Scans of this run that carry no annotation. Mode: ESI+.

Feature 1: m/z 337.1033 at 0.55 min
| m/z | rel. int. |
|---|---|
| 75.045 | 7 |
| 82.031 | 11 |
| 98.982 | 6 |
| 136.932 | 7 |
| 153.093 | 6 |
| 183.005 | 6 |
| 193.977 | 8 |
| 197.128 | 18 |
| 206.031 | 7 |
| 249.040 | 5 |
| 251.194 | 7 |
| 276.993 | 8 |
| 286.067 | 7 |
| 297.057 | 14 |
| 314.878 | 6 |
| 315.065 | 7 |
| 331.211 | 9 |
| 335.272 | 6 |
| 337.106 | 100 |

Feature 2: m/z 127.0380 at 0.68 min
| m/z | rel. int. |
|---|---|
| 84.959 | 27 |
| 86.934 | 5 |
| 88.956 | 3 |
| 100.075 | 3 |
| 106.001 | 4 |
| 109.031 | 4 |
| 127.039 | 100 |

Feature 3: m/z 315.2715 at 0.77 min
| m/z | rel. int. |
|---|---|
| 100.076 | 6 |
| 105.032 | 5 |
| 141.960 | 6 |
| 142.122 | 6 |
| 147.105 | 5 |
| 149.059 | 100 |
| 150.067 | 8 |
| 172.945 | 8 |
| 183.062 | 8 |
| 199.113 | 6 |
| 201.029 | 11 |
| 227.182 | 24 |
| 243.123 | 7 |
| 255.019 | 6 |
| 263.909 | 5 |
| 267.061 | 9 |
| 279.160 | 6 |
| 288.972 | 6 |
| 291.897 | 13 |
| 291.950 | 8 |
| 298.143 | 5 |
| 311.135 | 6 |

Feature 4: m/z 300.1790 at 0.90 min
| m/z | rel. int. |
|---|---|
| 94.067 | 7 |
| 98.985 | 7 |
| 135.935 | 6 |
| 138.093 | 13 |
| 153.952 | 15 |
| 171.956 | 7 |
| 185.172 | 8 |
| 187.094 | 7 |
| 210.175 | 7 |
| 236.028 | 14 |
| 238.063 | 6 |
| 245.995 | 6 |
| 254.041 | 22 |
| 257.102 | 8 |
| 272.048 | 100 |
| 273.045 | 15 |
| 274.040 | 7 |
| 290.058 | 40 |
| 292.059 | 6 |
| 294.994 | 8 |
| 295.066 | 30 |
| 300.181 | 41 |

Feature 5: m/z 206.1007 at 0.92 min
| m/z | rel. int. |
|---|---|
| 115.033 | 2 |
| 115.054 | 3 |
| 117.073 | 2 |
| 118.062 | 5 |
| 119.069 | 2 |
| 132.080 | 3 |
| 143.072 | 11 |
| 144.060 | 3 |
| 144.082 | 9 |
| 145.084 | 3 |
| 146.037 | 6 |
| 146.060 | 47 |
| 147.061 | 4 |
| 159.094 | 8 |
| 162.012 | 2 |
| 164.025 | 3 |
| 170.065 | 7 |
| 184.985 | 4 |
| 188.070 | 100 |
| 189.074 | 10 |
| 189.945 | 3 |
| 198.026 | 2 |

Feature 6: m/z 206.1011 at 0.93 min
| m/z | rel. int. |
|---|---|
| 98.987 | 2 |
| 117.069 | 4 |
| 117.120 | 2 |
| 118.067 | 9 |
| 132.079 | 5 |
| 143.072 | 5 |
| 144.083 | 7 |
| 145.070 | 2 |
| 145.086 | 3 |
| 145.983 | 2 |
| 146.060 | 43 |
| 147.062 | 2 |
| 149.059 | 2 |
| 159.059 | 2 |
| 159.095 | 10 |
| 160.069 | 2 |
| 170.058 | 5 |
| 177.964 | 2 |
| 188.036 | 3 |
| 188.071 | 100 |
| 189.074 | 15 |
| 190.082 | 3 |

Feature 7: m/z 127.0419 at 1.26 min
| m/z | rel. int. |
|---|---|
| 84.960 | 47 |
| 102.967 | 11 |
| 110.061 | 8 |
| 127.039 | 100 |

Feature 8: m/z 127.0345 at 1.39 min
| m/z | rel. int. |
|---|---|
| 82.063 | 44 |
| 84.960 | 100 |
| 102.969 | 55 |
| 111.033 | 31 |
| 112.032 | 55 |
| 120.093 | 40 |
| 120.981 | 28 |

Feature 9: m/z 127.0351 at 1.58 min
| m/z | rel. int. |
|---|---|
| 84.960 | 23 |
| 86.965 | 5 |
| 97.966 | 5 |
| 102.968 | 11 |
| 103.974 | 4 |
| 127.039 | 100 |

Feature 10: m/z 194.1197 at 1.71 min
| m/z | rel. int. |
|---|---|
| 84.046 | 12 |
| 91.058 | 25 |
| 105.004 | 9 |
| 135.045 | 19 |
| 136.048 | 8 |
| 146.976 | 10 |
| 159.004 | 8 |
| 159.021 | 7 |
| 169.964 | 19 |
| 170.069 | 10 |
| 170.969 | 6 |
| 172.968 | 13 |
| 177.128 | 6 |
| 178.033 | 9 |
| 180.053 | 10 |
| 182.054 | 10 |
| 188.947 | 8 |
| 194.120 | 100 |

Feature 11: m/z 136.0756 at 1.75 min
| m/z | rel. int. |
|---|---|
| 107.049 | 7 |
| 124.028 | 9 |
| 136.074 | 100 |

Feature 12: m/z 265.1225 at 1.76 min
| m/z | rel. int. |
|---|---|
| 91.044 | 5 |
| 101.070 | 7 |
| 129.063 | 5 |
| 130.050 | 100 |
| 133.100 | 9 |
| 136.070 | 5 |
| 147.078 | 38 |
| 148.084 | 7 |
| 156.025 | 12 |
| 156.888 | 7 |
| 167.014 | 9 |
| 170.021 | 6 |
| 189.060 | 7 |
| 191.031 | 8 |
| 202.089 | 7 |
| 209.053 | 5 |
| 220.024 | 10 |
| 232.124 | 9 |
| 240.965 | 7 |
| 244.906 | 5 |
| 249.962 | 9 |
| 265.126 | 8 |

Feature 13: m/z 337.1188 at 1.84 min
| m/z | rel. int. |
|---|---|
| 113.060 | 53 |
| 120.074 | 100 |
| 120.985 | 61 |
| 162.991 | 76 |
| 177.056 | 79 |
| 179.068 | 53 |
| 219.089 | 58 |
| 219.149 | 45 |
| 223.062 | 74 |
| 247.153 | 63 |
| 255.034 | 53 |
| 258.935 | 58 |
| 284.951 | 50 |
| 290.900 | 58 |
| 295.036 | 55 |
| 313.194 | 68 |
| 317.214 | 63 |
| 319.195 | 50 |
| 321.214 | 55 |
| 331.210 | 55 |
| 331.363 | 58 |
| 332.218 | 63 |

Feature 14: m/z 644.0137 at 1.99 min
| m/z | rel. int. |
|---|---|
| 149.061 | 9 |
| 187.057 | 11 |
| 198.958 | 8 |
| 218.977 | 9 |
| 266.032 | 9 |
| 303.836 | 9 |
| 309.901 | 7 |
| 312.877 | 8 |
| 330.103 | 8 |
| 371.150 | 8 |
| 434.825 | 8 |
| 444.976 | 10 |
| 459.535 | 17 |
| 479.860 | 13 |
| 496.826 | 15 |
| 507.780 | 9 |
| 528.331 | 11 |
| 573.040 | 11 |
| 596.246 | 9 |
| 624.519 | 8 |
| 641.015 | 16 |
| 644.012 | 100 |

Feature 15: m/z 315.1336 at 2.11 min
| m/z | rel. int. |
|---|---|
| 98.975 | 7 |
| 105.033 | 7 |
| 110.097 | 7 |
| 119.084 | 10 |
| 122.060 | 7 |
| 138.097 | 14 |
| 149.060 | 100 |
| 150.066 | 15 |
| 166.061 | 6 |
| 166.081 | 11 |
| 187.100 | 8 |
| 194.070 | 7 |
| 226.123 | 9 |
| 227.116 | 9 |
| 239.153 | 6 |
| 242.086 | 14 |
| 246.945 | 6 |
| 266.961 | 8 |
| 280.934 | 7 |
| 298.064 | 11 |
| 301.944 | 7 |
| 315.133 | 15 |

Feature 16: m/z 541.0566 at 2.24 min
| m/z | rel. int. |
|---|---|
| 108.045 | 6 |
| 136.081 | 3 |
| 156.012 | 49 |
| 157.011 | 3 |
| 181.093 | 5 |
| 228.133 | 3 |
| 243.937 | 3 |
| 271.032 | 100 |
| 272.034 | 13 |
| 273.031 | 5 |
| 298.008 | 4 |
| 337.071 | 3 |
| 355.042 | 3 |
| 362.992 | 3 |
| 365.012 | 3 |
| 370.030 | 4 |
| 386.148 | 4 |
| 389.872 | 5 |
| 408.097 | 3 |
| 460.974 | 4 |
| 475.013 | 3 |
| 517.978 | 3 |

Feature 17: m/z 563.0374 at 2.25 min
| m/z | rel. int. |
|---|---|
| 126.055 | 10 |
| 156.012 | 18 |
| 260.072 | 8 |
| 262.917 | 8 |
| 293.014 | 100 |
| 294.017 | 25 |
| 295.018 | 8 |
| 311.034 | 10 |
| 330.012 | 9 |
| 352.077 | 7 |
| 360.871 | 9 |
| 363.010 | 10 |
| 391.040 | 8 |
| 437.061 | 9 |
| 447.117 | 7 |
| 451.445 | 9 |
| 461.061 | 8 |
| 479.835 | 9 |
| 516.337 | 7 |
| 520.098 | 11 |
| 542.193 | 14 |
| 548.158 | 7 |

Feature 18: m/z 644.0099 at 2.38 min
| m/z | rel. int. |
|---|---|
| 125.032 | 5 |
| 189.008 | 6 |
| 276.980 | 7 |
| 331.010 | 5 |
| 351.178 | 6 |
| 361.893 | 6 |
| 404.221 | 5 |
| 413.006 | 6 |
| 431.112 | 7 |
| 450.763 | 5 |
| 480.026 | 5 |
| 490.762 | 6 |
| 498.962 | 5 |
| 499.067 | 5 |
| 504.961 | 6 |
| 553.096 | 7 |
| 563.081 | 6 |
| 602.020 | 12 |
| 610.322 | 10 |
| 618.885 | 7 |
| 641.824 | 6 |
| 644.008 | 100 |

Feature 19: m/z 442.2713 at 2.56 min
| m/z | rel. int. |
|---|---|
| 107.049 | 6 |
| 167.082 | 7 |
| 168.078 | 8 |
| 179.989 | 9 |
| 205.131 | 7 |
| 205.767 | 7 |
| 206.116 | 86 |
| 207.113 | 9 |
| 223.141 | 13 |
| 252.863 | 7 |
| 276.207 | 11 |
| 277.193 | 18 |
| 294.213 | 26 |
| 322.084 | 8 |
| 333.229 | 7 |
| 334.930 | 7 |
| 366.148 | 8 |
| 375.240 | 6 |
| 425.238 | 12 |
| 426.247 | 8 |
| 440.251 | 43 |
| 442.267 | 100 |

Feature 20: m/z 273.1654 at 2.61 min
| m/z | rel. int. |
|---|---|
| 99.989 | 6 |
| 107.051 | 5 |
| 127.041 | 5 |
| 146.041 | 8 |
| 157.065 | 5 |
| 163.019 | 5 |
| 171.133 | 7 |
| 183.000 | 5 |
| 190.965 | 6 |
| 210.952 | 8 |
| 213.118 | 5 |
| 233.059 | 5 |
| 236.924 | 5 |
| 239.115 | 5 |
| 250.944 | 10 |
| 251.082 | 6 |
| 260.901 | 6 |
| 269.056 | 7 |
| 271.193 | 10 |
| 273.168 | 100 |

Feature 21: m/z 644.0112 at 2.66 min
| m/z | rel. int. |
|---|---|
| 152.938 | 7 |
| 226.122 | 6 |
| 230.919 | 10 |
| 313.842 | 6 |
| 327.117 | 7 |
| 334.986 | 10 |
| 351.045 | 6 |
| 353.116 | 10 |
| 379.665 | 6 |
| 394.896 | 7 |
| 407.224 | 10 |
| 450.697 | 6 |
| 469.893 | 6 |
| 471.506 | 8 |
| 503.360 | 11 |
| 519.999 | 7 |
| 544.977 | 8 |
| 555.010 | 7 |
| 576.953 | 6 |
| 603.011 | 6 |
| 625.054 | 6 |
| 644.009 | 100 |

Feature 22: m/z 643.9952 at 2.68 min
| m/z | rel. int. |
|---|---|
| 188.964 | 51 |
| 204.090 | 45 |
| 292.807 | 45 |
| 299.010 | 94 |
| 303.896 | 72 |
| 325.989 | 45 |
| 333.029 | 68 |
| 366.848 | 70 |
| 379.447 | 49 |
| 380.818 | 45 |
| 394.486 | 100 |
| 395.884 | 51 |
| 409.968 | 74 |
| 452.013 | 68 |
| 482.928 | 47 |
| 531.078 | 64 |
| 562.725 | 45 |
| 563.477 | 53 |
| 597.273 | 45 |
| 602.024 | 77 |
| 640.760 | 64 |
| 641.223 | 45 |

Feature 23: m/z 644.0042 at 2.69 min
| m/z | rel. int. |
|---|---|
| 337.197 | 6 |
| 351.768 | 5 |
| 353.021 | 6 |
| 390.044 | 7 |
| 395.478 | 9 |
| 438.216 | 6 |
| 438.784 | 5 |
| 450.977 | 5 |
| 457.374 | 8 |
| 483.503 | 6 |
| 492.165 | 10 |
| 496.002 | 6 |
| 511.802 | 6 |
| 549.025 | 6 |
| 560.155 | 7 |
| 567.390 | 6 |
| 597.174 | 6 |
| 601.171 | 8 |
| 603.764 | 7 |
| 641.281 | 7 |
| 641.499 | 9 |
| 644.011 | 100 |

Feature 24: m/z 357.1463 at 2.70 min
| m/z | rel. int. |
|---|---|
| 105.035 | 10 |
| 112.992 | 8 |
| 136.009 | 9 |
| 157.070 | 9 |
| 177.953 | 12 |
| 180.002 | 9 |
| 185.125 | 11 |
| 204.987 | 8 |
| 221.062 | 13 |
| 227.083 | 11 |
| 229.108 | 9 |
| 230.078 | 9 |
| 233.933 | 11 |
| 237.059 | 11 |
| 242.001 | 11 |
| 267.057 | 10 |
| 296.099 | 12 |
| 303.977 | 13 |
| 306.056 | 12 |
| 337.195 | 8 |
| 339.130 | 8 |
| 357.148 | 100 |

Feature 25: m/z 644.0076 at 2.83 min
| m/z | rel. int. |
|---|---|
| 141.060 | 10 |
| 145.060 | 10 |
| 221.996 | 10 |
| 227.981 | 10 |
| 242.984 | 9 |
| 314.981 | 8 |
| 345.188 | 8 |
| 350.884 | 8 |
| 426.489 | 9 |
| 457.285 | 9 |
| 477.010 | 9 |
| 479.879 | 10 |
| 499.857 | 11 |
| 573.971 | 10 |
| 576.819 | 12 |
| 577.248 | 8 |
| 605.500 | 12 |
| 606.237 | 10 |
| 619.833 | 11 |
| 622.022 | 13 |
| 642.194 | 10 |
| 644.003 | 100 |

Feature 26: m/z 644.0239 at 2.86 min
| m/z | rel. int. |
|---|---|
| 142.998 | 89 |
| 158.997 | 84 |
| 169.134 | 71 |
| 172.072 | 68 |
| 197.014 | 63 |
| 203.105 | 63 |
| 208.887 | 61 |
| 212.913 | 63 |
| 242.884 | 74 |
| 302.060 | 68 |
| 337.107 | 68 |
| 350.839 | 61 |
| 378.103 | 61 |
| 388.872 | 61 |
| 392.980 | 63 |
| 427.181 | 63 |
| 439.443 | 74 |
| 450.994 | 100 |
| 490.551 | 74 |
| 498.046 | 89 |
| 540.908 | 68 |
| 594.705 | 68 |

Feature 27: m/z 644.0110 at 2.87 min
| m/z | rel. int. |
|---|---|
| 144.102 | 8 |
| 180.930 | 9 |
| 229.138 | 8 |
| 229.164 | 8 |
| 339.225 | 11 |
| 369.052 | 11 |
| 393.095 | 8 |
| 397.105 | 8 |
| 406.775 | 9 |
| 417.071 | 9 |
| 426.758 | 12 |
| 446.839 | 9 |
| 503.184 | 8 |
| 551.053 | 8 |
| 551.640 | 8 |
| 584.189 | 8 |
| 602.031 | 10 |
| 613.810 | 10 |
| 618.277 | 12 |
| 628.006 | 11 |
| 640.972 | 8 |
| 644.009 | 100 |

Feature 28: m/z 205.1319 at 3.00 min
| m/z | rel. int. |
|---|---|
| 81.033 | 5 |
| 105.030 | 5 |
| 139.028 | 6 |
| 144.069 | 5 |
| 151.115 | 6 |
| 157.125 | 5 |
| 159.012 | 6 |
| 161.098 | 5 |
| 165.121 | 6 |
| 178.122 | 12 |
| 180.973 | 6 |
| 181.016 | 4 |
| 189.056 | 6 |
| 195.032 | 4 |
| 196.135 | 5 |
| 197.129 | 4 |
| 205.133 | 100 |

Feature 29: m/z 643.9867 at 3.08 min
| m/z | rel. int. |
|---|---|
| 206.982 | 52 |
| 230.161 | 46 |
| 255.021 | 46 |
| 282.160 | 52 |
| 337.031 | 44 |
| 374.156 | 44 |
| 377.829 | 46 |
| 380.140 | 50 |
| 398.087 | 62 |
| 434.740 | 100 |
| 436.198 | 54 |
| 436.832 | 46 |
| 448.211 | 54 |
| 466.997 | 46 |
| 480.198 | 62 |
| 483.155 | 63 |
| 490.347 | 46 |
| 526.979 | 46 |
| 554.036 | 48 |
| 572.991 | 71 |
| 573.185 | 56 |
| 642.346 | 48 |

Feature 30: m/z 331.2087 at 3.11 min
| m/z | rel. int. |
|---|---|
| 104.041 | 9 |
| 105.031 | 8 |
| 111.023 | 8 |
| 149.057 | 25 |
| 172.010 | 11 |
| 195.236 | 13 |
| 201.142 | 6 |
| 221.036 | 9 |
| 228.102 | 6 |
| 231.095 | 8 |
| 232.986 | 8 |
| 248.047 | 8 |
| 256.056 | 12 |
| 265.909 | 9 |
| 290.104 | 12 |
| 302.048 | 7 |
| 302.877 | 8 |
| 315.044 | 9 |
| 329.111 | 7 |
| 329.189 | 42 |
| 329.242 | 7 |
| 331.204 | 100 |

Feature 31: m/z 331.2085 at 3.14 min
| m/z | rel. int. |
|---|---|
| 148.900 | 2 |
| 149.010 | 3 |
| 149.063 | 12 |
| 150.062 | 2 |
| 151.071 | 2 |
| 170.153 | 2 |
| 191.119 | 2 |
| 211.156 | 2 |
| 217.067 | 2 |
| 245.172 | 2 |
| 251.041 | 3 |
| 259.975 | 2 |
| 281.080 | 2 |
| 287.735 | 3 |
| 308.073 | 2 |
| 308.893 | 2 |
| 310.117 | 3 |
| 311.294 | 2 |
| 312.187 | 2 |
| 329.104 | 2 |
| 329.188 | 5 |
| 331.209 | 100 |

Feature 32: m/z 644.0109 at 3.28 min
| m/z | rel. int. |
|---|---|
| 127.040 | 8 |
| 173.012 | 6 |
| 175.071 | 9 |
| 216.141 | 7 |
| 263.061 | 12 |
| 276.088 | 7 |
| 279.157 | 7 |
| 307.095 | 6 |
| 313.867 | 9 |
| 342.335 | 7 |
| 417.864 | 7 |
| 428.918 | 7 |
| 429.102 | 6 |
| 435.971 | 6 |
| 443.087 | 7 |
| 459.148 | 10 |
| 477.219 | 7 |
| 522.433 | 7 |
| 537.054 | 9 |
| 640.993 | 10 |
| 641.366 | 7 |
| 644.010 | 100 |

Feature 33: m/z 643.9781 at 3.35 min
| m/z | rel. int. |
|---|---|
| 76.037 | 61 |
| 155.081 | 61 |
| 159.096 | 59 |
| 189.066 | 86 |
| 253.195 | 84 |
| 257.951 | 100 |
| 265.198 | 61 |
| 315.829 | 61 |
| 330.198 | 50 |
| 344.159 | 82 |
| 366.960 | 70 |
| 369.951 | 50 |
| 405.928 | 66 |
| 415.730 | 55 |
| 422.897 | 64 |
| 464.854 | 64 |
| 486.517 | 59 |
| 529.005 | 82 |
| 534.129 | 57 |
| 553.245 | 55 |
| 580.969 | 93 |
| 642.292 | 80 |

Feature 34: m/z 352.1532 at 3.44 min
| m/z | rel. int. |
|---|---|
| 143.002 | 8 |
| 173.123 | 6 |
| 208.020 | 6 |
| 217.155 | 6 |
| 224.119 | 7 |
| 250.865 | 7 |
| 278.086 | 9 |
| 281.016 | 7 |
| 284.965 | 8 |
| 291.056 | 6 |
| 298.909 | 6 |
| 303.052 | 7 |
| 307.076 | 6 |
| 308.132 | 8 |
| 315.975 | 7 |
| 320.092 | 10 |
| 320.129 | 6 |
| 322.107 | 18 |
| 336.120 | 17 |
| 337.131 | 18 |
| 350.220 | 6 |
| 352.158 | 100 |

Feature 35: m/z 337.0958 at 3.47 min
| m/z | rel. int. |
|---|---|
| 104.017 | 70 |
| 117.068 | 57 |
| 141.019 | 53 |
| 142.045 | 93 |
| 150.064 | 63 |
| 153.017 | 77 |
| 159.009 | 100 |
| 164.933 | 70 |
| 199.069 | 57 |
| 230.139 | 97 |
| 230.951 | 70 |
| 239.061 | 93 |
| 245.036 | 67 |
| 280.012 | 93 |
| 282.008 | 70 |
| 292.142 | 57 |
| 304.105 | 77 |
| 310.937 | 73 |
| 313.200 | 67 |
| 320.198 | 67 |
| 321.200 | 57 |
| 335.020 | 67 |

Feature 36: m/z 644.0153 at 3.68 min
| m/z | rel. int. |
|---|---|
| 130.067 | 10 |
| 161.995 | 10 |
| 167.084 | 12 |
| 211.159 | 14 |
| 272.972 | 11 |
| 284.219 | 10 |
| 291.122 | 15 |
| 344.027 | 12 |
| 354.145 | 11 |
| 367.016 | 11 |
| 429.236 | 10 |
| 433.928 | 9 |
| 478.164 | 10 |
| 484.341 | 10 |
| 491.165 | 14 |
| 515.079 | 10 |
| 554.573 | 10 |
| 563.392 | 10 |
| 584.135 | 10 |
| 610.379 | 10 |
| 626.387 | 12 |
| 644.017 | 100 |

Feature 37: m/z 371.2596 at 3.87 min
| m/z | rel. int. |
|---|---|
| 153.094 | 10 |
| 159.119 | 10 |
| 173.102 | 8 |
| 211.141 | 9 |
| 240.179 | 7 |
| 261.118 | 8 |
| 262.175 | 8 |
| 266.924 | 9 |
| 282.957 | 8 |
| 293.128 | 9 |
| 294.987 | 7 |
| 309.014 | 7 |
| 317.220 | 14 |
| 328.095 | 7 |
| 333.910 | 8 |
| 335.234 | 17 |
| 353.208 | 13 |
| 353.252 | 62 |
| 353.743 | 12 |
| 354.252 | 31 |
| 358.006 | 8 |
| 371.261 | 100 |

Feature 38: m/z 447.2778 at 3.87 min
| m/z | rel. int. |
|---|---|
| 127.110 | 71 |
| 183.109 | 100 |
| 197.128 | 50 |
| 239.179 | 79 |
| 240.956 | 52 |
| 252.908 | 64 |
| 281.200 | 83 |
| 292.362 | 79 |
| 313.122 | 55 |
| 314.164 | 55 |
| 343.936 | 60 |
| 353.249 | 62 |
| 355.251 | 67 |
| 366.134 | 90 |
| 384.994 | 57 |
| 385.248 | 52 |
| 398.404 | 81 |
| 398.847 | 88 |
| 427.301 | 55 |
| 428.142 | 60 |
| 430.847 | 60 |
| 445.159 | 62 |

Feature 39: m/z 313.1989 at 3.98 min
| m/z | rel. int. |
|---|---|
| 83.063 | 8 |
| 85.030 | 24 |
| 97.066 | 10 |
| 120.078 | 8 |
| 131.084 | 6 |
| 149.058 | 43 |
| 168.036 | 8 |
| 229.073 | 6 |
| 233.071 | 8 |
| 244.132 | 7 |
| 245.037 | 6 |
| 247.049 | 6 |
| 249.188 | 7 |
| 257.097 | 6 |
| 261.929 | 7 |
| 270.145 | 6 |
| 280.114 | 6 |
| 286.011 | 6 |
| 295.005 | 8 |
| 297.125 | 7 |
| 311.155 | 7 |
| 313.201 | 100 |

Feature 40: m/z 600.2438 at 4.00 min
| m/z | rel. int. |
|---|---|
| 129.051 | 13 |
| 138.057 | 14 |
| 155.006 | 10 |
| 171.065 | 9 |
| 187.149 | 15 |
| 204.087 | 26 |
| 205.087 | 11 |
| 263.044 | 8 |
| 299.151 | 12 |
| 303.137 | 8 |
| 356.272 | 7 |
| 432.197 | 7 |
| 451.073 | 12 |
| 503.218 | 8 |
| 503.726 | 8 |
| 512.219 | 17 |
| 514.277 | 9 |
| 521.237 | 8 |
| 521.735 | 8 |
| 522.246 | 7 |
| 577.240 | 8 |
| 600.247 | 100 |

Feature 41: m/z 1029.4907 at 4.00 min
| m/z | rel. int. |
|---|---|
| 111.043 | 30 |
| 155.073 | 16 |
| 171.067 | 44 |
| 189.076 | 100 |
| 189.126 | 13 |
| 191.080 | 10 |
| 247.167 | 10 |
| 257.106 | 20 |
| 317.124 | 31 |
| 335.130 | 32 |
| 336.136 | 15 |
| 363.264 | 9 |
| 391.301 | 10 |
| 411.328 | 11 |
| 427.322 | 10 |
| 438.304 | 12 |
| 455.310 | 11 |
| 473.325 | 29 |
| 501.325 | 27 |
| 519.327 | 9 |
| 690.552 | 13 |
| 819.425 | 9 |

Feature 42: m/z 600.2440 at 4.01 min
| m/z | rel. int. |
|---|---|
| 126.054 | 10 |
| 138.056 | 16 |
| 139.059 | 22 |
| 144.067 | 12 |
| 186.076 | 19 |
| 188.983 | 9 |
| 204.088 | 76 |
| 205.091 | 45 |
| 222.101 | 26 |
| 255.022 | 8 |
| 299.140 | 24 |
| 392.115 | 8 |
| 419.290 | 8 |
| 452.832 | 8 |
| 481.243 | 10 |
| 512.234 | 10 |
| 521.213 | 11 |
| 521.243 | 19 |
| 521.744 | 12 |
| 554.984 | 10 |
| 577.258 | 17 |
| 600.242 | 100 |

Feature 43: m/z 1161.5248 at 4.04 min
| m/z | rel. int. |
|---|---|
| 111.042 | 17 |
| 129.053 | 9 |
| 147.064 | 7 |
| 171.069 | 12 |
| 189.074 | 100 |
| 190.082 | 8 |
| 279.111 | 21 |
| 303.112 | 7 |
| 317.129 | 12 |
| 321.121 | 15 |
| 335.137 | 13 |
| 393.317 | 6 |
| 419.292 | 6 |
| 431.146 | 6 |
| 437.310 | 5 |
| 449.169 | 8 |
| 455.301 | 6 |
| 467.181 | 14 |
| 473.326 | 17 |
| 474.345 | 8 |
| 519.329 | 7 |
| 665.392 | 9 |

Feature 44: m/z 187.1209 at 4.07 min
| m/z | rel. int. |
|---|---|
| 85.028 | 5 |
| 97.987 | 4 |
| 98.982 | 7 |
| 107.050 | 5 |
| 110.017 | 5 |
| 114.969 | 10 |
| 135.953 | 7 |
| 141.091 | 3 |
| 143.006 | 4 |
| 144.993 | 5 |
| 145.994 | 4 |
| 161.997 | 3 |
| 162.999 | 5 |
| 163.106 | 5 |
| 164.119 | 4 |
| 168.077 | 3 |
| 171.042 | 6 |
| 176.975 | 6 |
| 181.951 | 12 |
| 187.121 | 100 |

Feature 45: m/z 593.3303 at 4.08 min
| m/z | rel. int. |
|---|---|
| 186.079 | 10 |
| 203.054 | 9 |
| 204.092 | 13 |
| 239.995 | 9 |
| 264.039 | 9 |
| 310.138 | 9 |
| 343.028 | 9 |
| 343.165 | 49 |
| 344.166 | 19 |
| 385.314 | 10 |
| 393.203 | 12 |
| 443.211 | 9 |
| 448.212 | 8 |
| 461.134 | 11 |
| 470.244 | 12 |
| 480.149 | 8 |
| 525.964 | 9 |
| 541.040 | 11 |
| 569.302 | 9 |
| 590.293 | 9 |
| 591.316 | 31 |
| 593.332 | 100 |

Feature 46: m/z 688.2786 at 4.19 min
| m/z | rel. int. |
|---|---|
| 129.056 | 28 |
| 147.063 | 13 |
| 163.026 | 13 |
| 205.160 | 11 |
| 225.053 | 12 |
| 238.061 | 19 |
| 245.032 | 12 |
| 264.070 | 36 |
| 265.058 | 12 |
| 319.083 | 12 |
| 349.099 | 100 |
| 351.094 | 13 |
| 365.074 | 13 |
| 382.016 | 13 |
| 513.219 | 29 |
| 600.276 | 16 |
| 600.764 | 23 |
| 607.256 | 29 |
| 608.269 | 16 |
| 660.141 | 13 |
| 686.314 | 17 |
| 688.269 | 37 |

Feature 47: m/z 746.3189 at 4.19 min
| m/z | rel. int. |
|---|---|
| 85.032 | 9 |
| 115.039 | 11 |
| 133.049 | 14 |
| 147.068 | 11 |
| 202.071 | 12 |
| 203.026 | 11 |
| 272.039 | 9 |
| 275.079 | 12 |
| 277.060 | 10 |
| 303.076 | 10 |
| 331.065 | 11 |
| 332.110 | 100 |
| 341.118 | 10 |
| 519.132 | 10 |
| 591.278 | 38 |
| 591.774 | 17 |
| 592.280 | 9 |
| 619.186 | 10 |
| 679.292 | 50 |
| 679.798 | 47 |
| 680.292 | 15 |
| 746.315 | 14 |

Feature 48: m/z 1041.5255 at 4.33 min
| m/z | rel. int. |
|---|---|
| 75.042 | 9 |
| 83.048 | 16 |
| 111.023 | 10 |
| 111.043 | 18 |
| 219.125 | 28 |
| 229.106 | 68 |
| 230.121 | 21 |
| 303.060 | 10 |
| 311.157 | 15 |
| 329.159 | 24 |
| 332.110 | 10 |
| 347.167 | 100 |
| 348.177 | 24 |
| 405.138 | 13 |
| 515.069 | 9 |
| 677.278 | 10 |
| 728.124 | 11 |
| 826.568 | 11 |
| 911.547 | 9 |
| 913.737 | 10 |
| 958.635 | 13 |
| 1039.896 | 10 |

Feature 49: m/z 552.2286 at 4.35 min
| m/z | rel. int. |
|---|---|
| 142.940 | 10 |
| 149.133 | 13 |
| 172.942 | 8 |
| 243.076 | 22 |
| 269.102 | 17 |
| 395.225 | 30 |
| 398.452 | 11 |
| 413.234 | 61 |
| 414.243 | 24 |
| 431.246 | 31 |
| 449.256 | 12 |
| 466.702 | 9 |
| 493.195 | 36 |
| 494.189 | 17 |
| 495.174 | 10 |
| 511.206 | 40 |
| 512.215 | 17 |
| 514.239 | 9 |
| 529.216 | 100 |
| 530.208 | 27 |
| 531.221 | 26 |
| 532.049 | 9 |

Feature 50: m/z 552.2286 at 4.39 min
| m/z | rel. int. |
|---|---|
| 111.051 | 7 |
| 149.130 | 8 |
| 163.149 | 6 |
| 267.092 | 6 |
| 391.134 | 6 |
| 395.229 | 28 |
| 396.234 | 9 |
| 397.271 | 6 |
| 413.236 | 59 |
| 414.244 | 16 |
| 431.252 | 38 |
| 432.264 | 16 |
| 450.257 | 7 |
| 493.159 | 8 |
| 493.193 | 49 |
| 494.201 | 16 |
| 496.229 | 6 |
| 511.208 | 29 |
| 512.206 | 12 |
| 529.214 | 100 |
| 530.220 | 30 |
| 531.231 | 7 |

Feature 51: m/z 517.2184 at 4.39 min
| m/z | rel. int. |
|---|---|
| 85.082 | 10 |
| 119.079 | 8 |
| 136.906 | 9 |
| 142.938 | 100 |
| 160.948 | 9 |
| 187.015 | 7 |
| 211.219 | 9 |
| 292.892 | 11 |
| 292.929 | 10 |
| 336.110 | 9 |
| 357.217 | 8 |
| 365.121 | 9 |
| 395.158 | 9 |
| 411.349 | 7 |
| 431.021 | 7 |
| 433.858 | 7 |
| 457.056 | 9 |
| 469.471 | 8 |
| 472.042 | 7 |
| 486.227 | 8 |
| 496.358 | 7 |
| 517.220 | 48 |

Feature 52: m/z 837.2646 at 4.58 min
| m/z | rel. int. |
|---|---|
| 211.145 | 5 |
| 332.117 | 8 |
| 355.264 | 25 |
| 356.261 | 8 |
| 372.252 | 5 |
| 373.244 | 7 |
| 373.273 | 11 |
| 374.287 | 8 |
| 388.154 | 5 |
| 426.338 | 16 |
| 427.320 | 10 |
| 431.279 | 100 |
| 432.237 | 5 |
| 432.282 | 27 |
| 448.043 | 5 |
| 449.275 | 6 |
| 544.848 | 5 |
| 591.171 | 5 |
| 678.111 | 6 |
| 817.586 | 15 |
| 819.371 | 5 |
| 837.258 | 43 |

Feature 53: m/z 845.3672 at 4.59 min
| m/z | rel. int. |
|---|---|
| 85.029 | 5 |
| 129.058 | 12 |
| 133.050 | 8 |
| 171.003 | 6 |
| 177.011 | 6 |
| 261.102 | 6 |
| 281.057 | 6 |
| 359.145 | 21 |
| 407.120 | 17 |
| 408.117 | 8 |
| 431.275 | 6 |
| 489.164 | 10 |
| 498.191 | 100 |
| 498.695 | 25 |
| 499.195 | 15 |
| 500.201 | 9 |
| 507.220 | 6 |
| 571.198 | 6 |
| 589.213 | 8 |
| 590.216 | 6 |
| 643.222 | 7 |
| 845.368 | 12 |

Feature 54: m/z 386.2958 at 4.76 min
| m/z | rel. int. |
|---|---|
| 85.027 | 6 |
| 109.101 | 15 |
| 126.088 | 5 |
| 144.103 | 9 |
| 163.918 | 4 |
| 165.014 | 4 |
| 165.161 | 8 |
| 182.050 | 4 |
| 183.176 | 17 |
| 301.097 | 4 |
| 304.857 | 4 |
| 315.083 | 5 |
| 326.998 | 5 |
| 351.339 | 4 |
| 357.081 | 6 |
| 358.416 | 6 |
| 358.995 | 4 |
| 367.344 | 6 |
| 368.349 | 5 |
| 369.247 | 4 |
| 370.750 | 5 |
| 386.290 | 100 |

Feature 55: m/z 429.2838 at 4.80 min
| m/z | rel. int. |
|---|---|
| 123.080 | 8 |
| 126.054 | 6 |
| 135.004 | 7 |
| 139.076 | 7 |
| 145.107 | 7 |
| 161.132 | 8 |
| 190.013 | 8 |
| 208.848 | 6 |
| 232.935 | 9 |
| 235.163 | 7 |
| 268.944 | 8 |
| 279.189 | 6 |
| 312.174 | 6 |
| 342.097 | 7 |
| 373.015 | 9 |
| 377.265 | 8 |
| 407.203 | 8 |
| 410.304 | 7 |
| 411.489 | 9 |
| 413.303 | 13 |
| 415.191 | 7 |
| 429.285 | 100 |

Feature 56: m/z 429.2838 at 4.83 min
| m/z | rel. int. |
|---|---|
| 101.064 | 8 |
| 109.100 | 9 |
| 121.106 | 9 |
| 123.119 | 8 |
| 143.080 | 8 |
| 161.136 | 8 |
| 177.077 | 8 |
| 197.135 | 10 |
| 228.167 | 7 |
| 255.216 | 12 |
| 257.184 | 9 |
| 264.730 | 8 |
| 294.233 | 8 |
| 308.906 | 10 |
| 327.117 | 8 |
| 334.873 | 9 |
| 355.273 | 7 |
| 360.893 | 10 |
| 366.042 | 13 |
| 387.242 | 10 |
| 413.306 | 66 |
| 429.280 | 100 |

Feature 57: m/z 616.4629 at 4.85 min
| m/z | rel. int. |
|---|---|
| 141.023 | 43 |
| 175.145 | 40 |
| 245.937 | 100 |
| 247.930 | 78 |
| 248.982 | 49 |
| 267.938 | 79 |
| 268.914 | 37 |
| 287.946 | 70 |
| 290.926 | 35 |
| 292.925 | 39 |
| 329.956 | 49 |
| 351.959 | 37 |
| 365.324 | 58 |
| 383.336 | 39 |
| 384.327 | 40 |
| 391.976 | 45 |
| 401.349 | 49 |
| 413.969 | 56 |
| 475.991 | 53 |
| 540.002 | 76 |
| 575.828 | 38 |
| 616.457 | 60 |

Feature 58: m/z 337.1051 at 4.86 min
| m/z | rel. int. |
|---|---|
| 134.015 | 7 |
| 136.002 | 8 |
| 217.034 | 9 |
| 231.049 | 7 |
| 232.920 | 7 |
| 241.055 | 5 |
| 241.115 | 5 |
| 247.036 | 5 |
| 258.083 | 5 |
| 270.880 | 8 |
| 278.056 | 7 |
| 293.072 | 4 |
| 303.187 | 6 |
| 313.114 | 4 |
| 314.211 | 5 |
| 335.213 | 10 |
| 337.103 | 100 |

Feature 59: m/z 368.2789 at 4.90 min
| m/z | rel. int. |
|---|---|
| 85.013 | 9 |
| 85.030 | 16 |
| 123.120 | 21 |
| 135.117 | 8 |
| 184.074 | 8 |
| 189.158 | 16 |
| 207.171 | 9 |
| 219.957 | 7 |
| 232.928 | 7 |
| 233.108 | 6 |
| 259.240 | 9 |
| 269.935 | 7 |
| 285.025 | 6 |
| 291.944 | 6 |
| 296.938 | 7 |
| 297.681 | 9 |
| 307.119 | 8 |
| 335.685 | 10 |
| 339.772 | 9 |
| 343.147 | 7 |
| 366.707 | 7 |
| 368.282 | 100 |

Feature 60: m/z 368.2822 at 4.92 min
| m/z | rel. int. |
|---|---|
| 85.028 | 42 |
| 95.006 | 6 |
| 109.063 | 7 |
| 132.093 | 7 |
| 134.983 | 6 |
| 159.075 | 6 |
| 207.140 | 6 |
| 246.978 | 6 |
| 262.056 | 6 |
| 277.079 | 9 |
| 281.107 | 8 |
| 285.848 | 8 |
| 292.008 | 7 |
| 299.280 | 8 |
| 300.991 | 8 |
| 311.036 | 8 |
| 330.667 | 6 |
| 335.719 | 6 |
| 339.212 | 10 |
| 343.975 | 10 |
| 357.222 | 7 |
| 368.283 | 100 |

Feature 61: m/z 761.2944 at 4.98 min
| m/z | rel. int. |
|---|---|
| 154.189 | 8 |
| 163.002 | 6 |
| 184.077 | 7 |
| 225.104 | 6 |
| 239.126 | 6 |
| 241.129 | 7 |
| 253.132 | 7 |
| 271.156 | 6 |
| 273.926 | 6 |
| 299.140 | 100 |
| 300.138 | 15 |
| 475.172 | 81 |
| 476.174 | 23 |
| 477.180 | 17 |
| 492.985 | 5 |
| 566.714 | 5 |
| 585.273 | 10 |
| 713.989 | 5 |
| 719.059 | 7 |
| 744.930 | 5 |
| 759.243 | 8 |
| 759.295 | 10 |

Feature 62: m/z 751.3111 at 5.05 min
| m/z | rel. int. |
|---|---|
| 229.862 | 4 |
| 245.019 | 4 |
| 255.958 | 5 |
| 274.951 | 4 |
| 283.030 | 4 |
| 314.039 | 6 |
| 334.231 | 4 |
| 372.896 | 4 |
| 375.374 | 6 |
| 378.152 | 5 |
| 421.108 | 5 |
| 424.765 | 5 |
| 436.073 | 6 |
| 437.193 | 100 |
| 438.197 | 48 |
| 439.211 | 11 |
| 467.182 | 4 |
| 483.035 | 6 |
| 546.394 | 4 |
| 555.018 | 5 |
| 626.848 | 5 |
| 668.015 | 5 |

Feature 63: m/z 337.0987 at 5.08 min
| m/z | rel. int. |
|---|---|
| 110.068 | 46 |
| 117.998 | 25 |
| 156.046 | 44 |
| 201.121 | 32 |
| 206.037 | 28 |
| 215.123 | 51 |
| 229.055 | 41 |
| 235.161 | 55 |
| 245.017 | 49 |
| 253.149 | 25 |
| 276.181 | 32 |
| 277.141 | 28 |
| 280.136 | 46 |
| 285.976 | 52 |
| 303.116 | 34 |
| 310.917 | 27 |
| 315.723 | 38 |
| 316.079 | 25 |
| 319.078 | 25 |
| 324.031 | 38 |
| 324.888 | 32 |
| 335.217 | 100 |

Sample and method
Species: Homo sapiens
Mass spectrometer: impact
Material: feces
Method: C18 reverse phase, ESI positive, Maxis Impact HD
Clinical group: healthy
Time: day 12
Extract: ethanol-water (9:1)
Title: Malawi Legume Study
